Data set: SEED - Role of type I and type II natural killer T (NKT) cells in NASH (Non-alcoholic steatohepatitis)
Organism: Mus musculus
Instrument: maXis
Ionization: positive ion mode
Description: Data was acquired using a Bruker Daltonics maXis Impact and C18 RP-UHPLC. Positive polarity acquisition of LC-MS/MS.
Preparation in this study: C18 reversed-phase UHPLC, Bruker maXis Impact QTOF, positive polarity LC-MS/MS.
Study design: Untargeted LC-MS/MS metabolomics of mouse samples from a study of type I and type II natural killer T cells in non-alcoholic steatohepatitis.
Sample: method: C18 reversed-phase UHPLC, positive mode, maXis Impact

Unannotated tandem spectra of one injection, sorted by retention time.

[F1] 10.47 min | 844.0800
81.0328 17
87.0463 254
88.0500 13
145.0900 16
157.1292 14
200.1259 53
203.1325 94
226.9566 15
229.1487 28
233.1801 13
258.1690 32
261.1740 25
262.1827 14
287.1949 12
319.2217 19
341.2027 15
417.2527 21
457.2879 12
475.3013 21
533.3365 15
591.3851 18
820.5811 18
821.0834 17
823.5558 15
841.0937 21
841.6001 49
841.9275 13
842.1012 21
842.2553 11
844.0768 999

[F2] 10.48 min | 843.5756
81.0335 13
87.0462 262
88.0476 11
145.0874 21
175.1386 11
200.1254 58
203.1324 78
204.1341 12
226.9582 17
229.1460 28
233.1814 14
255.1618 13
258.1718 16
261.1749 45
262.1787 18
287.1919 15
319.2193 20
341.2013 24
359.2170 13
399.2484 15
417.2548 20
475.2982 20
533.3416 18
591.3812 19
649.4223 14
708.4710 12
765.5174 17
820.5702 13
821.0754 16
823.5620 12
841.0965 41
841.5934 53
843.5771 999

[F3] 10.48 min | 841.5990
81.0338 63
87.0461 999
99.0829 36
117.0930 95
145.0890 119
175.1395 80
200.1277 110
203.1331 327
204.1365 57
226.9579 120
229.1465 89
233.1791 51
258.1683 86
261.1765 117
319.2199 42
341.2034 46
359.2117 42
417.2489 63
475.2918 69
533.3474 47
649.4276 46
707.4721 47
765.5128 72
820.5753 51
823.5510 40
824.5580 42
839.1155 36
841.5974 131

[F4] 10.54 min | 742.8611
87.0466 999
115.0794 195
117.0943 256
145.0891 264
157.1097 158
175.1364 246
200.1264 465
203.1315 479
206.1454 176
216.9300 184
226.9579 405
229.1497 305
233.1791 170
306.9012 164
319.2199 250
341.2072 233
359.2108 209
417.2558 272
475.2910 160
533.3419 186
534.3392 160
707.4738 190
728.8375 158
729.1934 176

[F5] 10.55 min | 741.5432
87.0466 999
115.0812 291
117.0922 191
145.0901 243
158.9713 183
175.1387 183
200.1230 319
203.1325 495
226.9606 209
261.1797 269
287.1921 207
313.2070 161
319.2216 160
417.2546 193
423.2758 209
452.2979 209
533.3427 181
535.3414 165
591.3795 161
649.4236 193
738.5197 255

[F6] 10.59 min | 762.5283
99.0845 28
115.0778 31
157.1263 209
158.9681 47
177.1254 48
203.1314 24
206.1456 28
215.1657 36
216.9274 69
226.9577 155
352.9072 37
353.2427 37
371.2534 26
429.2927 35
739.5273 27
740.0299 29
744.1791 39
744.5111 34
762.5282 999

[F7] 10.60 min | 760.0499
87.0465 191
99.0834 164
115.0776 139
117.0919 111
157.1258 439
158.9690 96
159.1404 76
215.1700 194
216.9281 236
226.9576 509
371.2502 88
661.4727 75
756.5121 880
756.9392 78
757.0128 999
757.5109 605
758.0167 266
758.5262 76

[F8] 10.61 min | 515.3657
90.9783 122
158.9651 74
175.0388 64
176.0718 60
184.8926 80
226.9578 64
469.3256 74
513.3428 52
515.3655 999

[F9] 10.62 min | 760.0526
87.0472 101
99.0842 203
117.0949 89
157.1275 426
158.1318 75
158.9661 162
206.1467 97
216.9279 233
226.9574 385
352.9124 107
740.0231 106
756.5101 766
757.0135 999
757.5137 500
758.0151 195
758.5353 83

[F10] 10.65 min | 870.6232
81.0328 85
87.0458 999
99.0826 77
115.0771 50
117.0936 121
145.0891 123
146.0910 48
157.1253 50
159.1418 49
175.1385 109
200.1265 155
203.1333 576
204.1389 76
226.9572 129
233.1776 83
258.1719 54
261.1755 199
262.1796 45
284.7132 44
291.2210 58
313.2057 55
319.2178 78
341.2036 95
457.2920 53
475.2904 66
533.3453 44
649.4258 44
707.4778 45
823.5588 49
870.6199 127

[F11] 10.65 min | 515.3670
107.9681 61
158.9665 107
184.8931 43
226.9576 86
243.9479 62
515.3634 999

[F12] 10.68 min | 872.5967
81.0334 16
87.0454 252
88.0508 17
99.0842 14
117.0951 15
145.0904 33
157.1271 28
200.1261 54
203.1320 116
226.9569 48
229.1480 29
233.1778 18
258.1688 23
261.1761 35
319.2163 29
341.2027 20
359.2118 20
399.2488 22
417.2468 16
475.3023 24
533.3334 13
573.3709 14
649.4290 32
765.5091 21
843.5973 13
850.6022 17
870.1169 65
870.6238 45
872.5987 999

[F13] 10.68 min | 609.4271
87.0447 67
132.9887 31
158.9679 52
175.1367 54
200.9584 72
226.9616 30
389.2593 30
447.3016 52
466.3061 41
563.3931 44
588.4037 32
609.4278 999

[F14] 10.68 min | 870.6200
87.0459 999
88.0490 71
99.0806 81
117.0933 187
145.0895 184
157.1280 63
158.9673 47
175.1363 151
200.1258 294
203.1340 341
204.1347 73
226.9576 167
229.1496 124
233.1796 76
258.1673 61
261.1772 191
294.9479 55
319.2176 173
359.2150 70
399.2402 54
417.2526 145
475.2993 70
533.3438 58
534.3419 45
573.3813 69
705.4532 53
707.4653 67
765.5037 78
849.5906 79
870.6140 144

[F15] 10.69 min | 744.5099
81.0318 46
87.0455 242
99.0803 44
101.0978 42
117.0947 38
145.0884 52
175.1368 85
200.1258 133
203.1319 129
229.1476 84
258.1692 54
319.2180 35
341.2032 40
417.2523 61
423.2780 48
533.3369 49
649.4324 58
707.4742 44
729.1716 73
741.5038 80
744.5093 999

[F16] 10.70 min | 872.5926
81.0319 17
87.0463 282
88.0473 36
99.0813 13
117.0919 25
145.0893 40
157.1260 24
158.9632 19
200.1272 63
203.1324 105
226.9578 90
229.1447 42
233.1806 19
258.1701 22
261.1756 43
319.2161 29
341.2004 23
399.2467 15
400.2433 13
417.2525 27
430.9159 13
475.2939 13
649.4224 18
707.4673 20
823.5579 23
849.5698 12
850.0895 15
870.1214 67
870.6248 24
872.5947 999

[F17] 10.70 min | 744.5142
87.0458 278
99.0815 57
117.0937 82
157.1246 58
175.1360 47
200.1242 63
203.1339 86
216.9282 57
226.9505 44
229.1479 47
233.1794 38
261.1729 40
287.1895 40
417.2515 68
423.2791 68
452.8006 54
457.2906 39
475.3007 61
487.3372 51
534.3417 49
707.4734 50
741.5120 40
742.0090 39
742.5031 65
744.5118 999

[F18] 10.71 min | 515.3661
90.9811 57
158.9676 123
226.9558 73
469.3287 73
513.3544 54
515.3647 999

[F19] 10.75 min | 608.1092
87.0480 397
117.0940 465
158.9684 787
186.1304 335
200.9570 845
233.1815 263
313.2022 260
351.2383 263
389.2614 588
409.2708 291
429.2899 263
447.3117 383
467.3162 274
496.3438 291
505.3421 999
506.3451 311
563.3890 431
588.4049 263
605.4059 701
606.4062 308

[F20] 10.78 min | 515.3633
107.9690 67
158.9686 152
226.9601 62
469.3221 66
515.3644 999

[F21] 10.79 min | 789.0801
87.0474 90
99.0802 117
157.1259 459
158.1273 79
158.9684 163
177.1192 89
215.1697 160
216.9291 130
226.9577 294
243.9476 88
371.2465 90
430.9230 99
487.3337 80
785.5354 673
786.0361 999
786.5321 435
787.0413 127
787.5381 171

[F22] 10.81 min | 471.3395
216.9282 53
471.3379 999

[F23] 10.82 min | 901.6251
81.0331 14
87.0451 193
99.0834 29
117.0938 29
145.0896 38
146.0942 13
157.1280 16
175.1362 19
186.1246 24
200.1250 70
203.1312 120
204.1358 14
226.9560 81
229.1479 38
233.1817 15
261.1716 45
262.1782 15
309.2839 26
341.1974 24
362.9350 16
417.2514 25
447.3018 14
457.2839 16
475.2949 14
591.3929 23
679.4713 19
795.5670 14
872.6019 20
878.6030 14
881.5953 18
899.1347 71
899.6373 61
901.6173 999

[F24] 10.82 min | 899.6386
87.0460 999
88.0500 69
99.0819 123
117.0941 149
145.0881 114
157.1073 52
175.1365 118
200.1266 251
203.1318 370
216.9267 77
226.9557 203
229.1466 169
233.1826 138
255.1598 65
258.1700 60
261.1730 222
287.1915 64
313.2055 58
341.2020 82
359.2096 53
399.2475 65
417.2528 71
475.2968 53
488.8820 51
621.4313 63
707.4813 67
879.1075 56
881.5987 78
899.6324 167

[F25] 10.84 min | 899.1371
87.0459 999
88.0499 58
117.0951 141
145.0887 199
157.1249 140
158.9673 62
175.1362 160
200.1288 216
203.1330 456
204.1314 52
216.9279 99
226.9586 275
229.1470 89
233.1784 102
255.1564 50
258.1718 50
261.1753 174
283.2725 67
291.2186 72
341.1977 52
352.8981 48
359.2145 48
362.9305 55
399.2407 56
417.2563 60
420.8943 83
533.3452 51
591.3900 56
649.4288 50
679.4637 53
707.4619 72
896.6588 58
899.1358 251

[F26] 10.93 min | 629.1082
90.9783 55
158.9663 62
175.1404 34
186.1325 27
218.9223 64
226.9575 80
313.2050 24
331.2177 38
342.2258 38
351.2318 23
371.2419 33
380.2587 36
389.2616 52
409.2800 43
438.2971 38
438.7975 23
447.3142 37
448.3043 26
496.3442 36
505.3432 45
506.3406 22
525.3634 25
525.8622 24
563.3906 46
564.3959 23
621.4311 58
629.1075 999

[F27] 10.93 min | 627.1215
80.9485 100
90.9795 86
117.0933 110
158.9669 361
175.1376 135
200.9602 172
216.9286 539
218.9239 323
226.9550 999
233.1795 91
294.9389 83
313.2032 137
351.2325 123
371.2437 93
389.2619 167
409.2730 97
438.2969 109
438.8078 115
447.3002 182
448.3065 101
467.8190 87
505.3453 132
525.3586 86
621.4262 240
625.3185 107
625.4173 221

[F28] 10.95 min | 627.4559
90.9774 369
117.0945 156
158.9676 688
175.1361 191
186.1301 130
200.9557 158
216.9271 438
218.9230 155
226.9566 999
313.2053 295
331.2123 245
352.9050 153
355.0805 138
371.2493 146
380.2556 383
389.2585 372
409.2745 271
429.2904 146
438.2953 235
438.7992 135
447.3013 566
467.3164 227
487.3259 140
496.3345 160
496.8416 150
505.3484 326
563.3849 281
621.4239 413
622.4347 155
625.4141 135
625.9160 225

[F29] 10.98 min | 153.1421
96.0835 140
98.0850 42
111.0958 78
125.1108 110
153.1422 999

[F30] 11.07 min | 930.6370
81.0322 21
87.0464 202
90.9760 21
117.0942 49
145.0885 41
157.1268 22
158.9676 41
175.1377 42
200.1234 78
203.1312 115
216.9280 33
226.9552 81
229.1439 24
258.1685 22
261.1713 41
309.2843 93
311.3026 41
319.2214 23
389.2674 22
420.8949 27
475.2950 46
488.8801 21
591.3896 24
928.1597 87
928.6595 78
930.6371 999

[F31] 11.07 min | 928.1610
81.0338 93
87.0460 999
101.0991 110
117.0930 140
145.0889 234
158.9670 186
175.1364 102
200.1265 91
203.1310 447
226.9590 455
229.1468 262
233.1823 103
261.1779 111
298.9820 86
309.2835 200
341.2102 78
352.9048 117
359.2207 97
417.2548 140
447.2959 81
475.2939 94
505.3412 89
928.1588 210

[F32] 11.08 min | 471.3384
90.9788 42
469.3167 48
471.3378 999

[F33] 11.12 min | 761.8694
81.0332 165
87.0460 892
90.9771 176
99.0820 162
117.0945 238
157.1273 206
158.9682 141
175.1370 187
200.1275 211
203.1321 382
216.9260 541
218.9228 99
226.9576 999
229.1427 148
233.1808 228
261.1758 101
284.9225 100
287.1925 116
294.9474 123
316.2099 158
352.9051 141
475.3036 128
533.3441 133
539.3648 166
713.5013 95

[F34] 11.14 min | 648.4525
87.0453 32
90.9760 102
117.0929 40
158.9677 87
175.1387 31
216.9234 53
226.9570 132
233.1812 29
242.9246 38
243.9512 31
313.2099 34
331.2244 31
389.2589 64
408.2649 58
409.2737 63
438.2936 50
438.7993 34
447.3107 50
496.8443 44
525.3649 36
621.4213 50
628.7633 37
645.5048 29
646.4443 95
646.9420 83
648.4512 999

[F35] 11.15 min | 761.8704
87.0460 666
90.9788 103
116.9242 94
117.0930 111
145.0891 148
157.1244 175
158.9684 206
175.1361 90
200.1292 125
203.1317 271
216.9263 275
218.9362 72
226.9559 999
229.1464 217
233.1762 73
261.1779 146
319.2180 87
352.8992 195
353.9174 75
359.2122 92
362.9294 144
394.2434 105
417.2556 123
420.8940 77
429.2888 72
452.2869 87
727.9915 79
748.1920 101
748.5074 104
759.0366 82

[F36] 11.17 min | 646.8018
87.0425 358
90.9792 246
117.0924 479
157.1251 296
158.9669 899
175.1343 249
186.1295 308
200.1262 283
216.9339 271
226.9552 806
233.1832 240
313.2057 370
331.2125 445
371.2479 249
380.2502 570
389.2761 451
409.2765 430
438.2956 361
438.7958 460
447.3006 999
448.3067 464
467.3126 336
496.3364 430
505.3555 349
525.3610 405
554.3904 333
563.3884 946
621.4267 853

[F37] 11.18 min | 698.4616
87.0442 58
90.9765 53
135.0069 58
158.9678 279
218.9189 83
226.9557 999
362.9353 110
698.4608 763

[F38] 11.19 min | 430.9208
90.9785 865
158.9670 999
159.9696 45
226.9550 519
428.3146 112
429.2872 297

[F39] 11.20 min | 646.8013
87.0440 291
108.0885 265
115.0774 371
117.0911 441
157.1278 311
158.9655 314
175.1385 558
216.9294 320
226.9558 729
233.1784 515
313.2037 253
380.2505 507
389.2551 613
409.2764 711
409.7729 368
429.2885 305
438.2943 740
438.7975 346
447.3025 999
467.3141 256
467.8204 570
505.3396 383
525.3543 282
563.3846 639
564.3879 438
621.4321 441
622.4344 265
641.9612 294

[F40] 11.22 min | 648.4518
87.0457 57
117.0938 61
158.9661 40
175.1349 27
186.1269 19
226.9554 48
233.1759 16
243.9479 23
331.2162 16
371.2473 34
380.2549 34
380.7499 16
389.2550 57
409.2774 50
409.7717 16
438.2942 46
438.7937 25
447.2975 68
467.3201 41
467.8114 18
496.3376 27
496.8394 17
505.3448 57
506.3483 19
525.8628 17
563.3891 22
621.4303 74
632.4390 16
646.4389 52
646.9371 68
648.4507 999
